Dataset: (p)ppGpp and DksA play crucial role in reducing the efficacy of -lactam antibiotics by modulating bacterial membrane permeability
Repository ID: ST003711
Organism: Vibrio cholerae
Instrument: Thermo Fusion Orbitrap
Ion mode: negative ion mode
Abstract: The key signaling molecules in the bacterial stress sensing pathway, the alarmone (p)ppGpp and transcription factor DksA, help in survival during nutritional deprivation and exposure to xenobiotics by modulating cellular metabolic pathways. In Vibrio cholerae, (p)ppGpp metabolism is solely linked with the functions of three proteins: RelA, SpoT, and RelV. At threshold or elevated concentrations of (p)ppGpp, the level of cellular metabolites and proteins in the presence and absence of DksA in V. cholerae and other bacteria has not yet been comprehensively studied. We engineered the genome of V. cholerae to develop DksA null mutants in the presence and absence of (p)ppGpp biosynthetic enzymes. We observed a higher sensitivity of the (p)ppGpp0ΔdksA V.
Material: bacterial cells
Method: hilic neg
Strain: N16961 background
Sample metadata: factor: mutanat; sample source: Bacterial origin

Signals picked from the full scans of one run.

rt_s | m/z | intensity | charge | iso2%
3 | 167.837 | 2.5e4 | - | -
3 | 136.862 | 2.0e4 | - | -
5 | 123.902 | 4.2e4 | - | -
5 | 125.899 | 1.5e4 | - | -
7 | 305.082 | 2.0e4 | - | -
7 | 166.836 | 6.0e3 | - | -
8 | 232.975 | 4.9e4 | - | -
8 | 220.853 | 1.5e4 | - | -
8 | 174.970 | 5.8e3 | - | -
8 | 280.820 | 5.1e3 | - | -
10 | 184.886 | 9.7e3 | - | -
10 | 215.960 | 5.4e3 | - | -
12 | 213.056 | 1.9e4 | - | -
12 | 208.931 | 5.2e3 | - | -
14 | 187.861 | 5.5e3 | - | -
16 | 158.847 | 1.6e4 | - | -
16 | 222.850 | 1.1e4 | - | -
17 | 160.844 | 1.5e4 | - | -
17 | 125.929 | 6.6e3 | - | -
17 | 93.009 | 4.9e3 | - | -
21 | 338.776 | 5.4e3 | - | -
21 | 186.883 | 5.4e3 | - | -
23 | 770.305 | 5.1e3 | - | -
23 | 94.980 | 4.8e3 | - | -
24 | 161.842 | 8.6e3 | - | -
24 | 576.589 | 5.4e3 | - | -
26 | 504.654 | 5.3e3 | - | -
26 | 532.696 | 5.2e3 | - | -
26 | 526.662 | 5.1e3 | - | -
28 | 218.960 | 8.9e3 | - | -
28 | 360.825 | 5.7e3 | - | -
28 | 400.844 | 5.1e3 | - | -
30 | 968.141 | 5.7e3 | - | -
30 | 711.460 | 5.6e3 | - | -
30 | 574.592 | 5.3e3 | - | -
30 | 713.457 | 5.0e3 | - | -
31 | 158.912 | 8.3e3 | - | -
31 | 92.025 | 6.9e3 | - | -
31 | 516.633 | 6.4e3 | - | -
31 | 243.006 | 5.4e3 | - | -
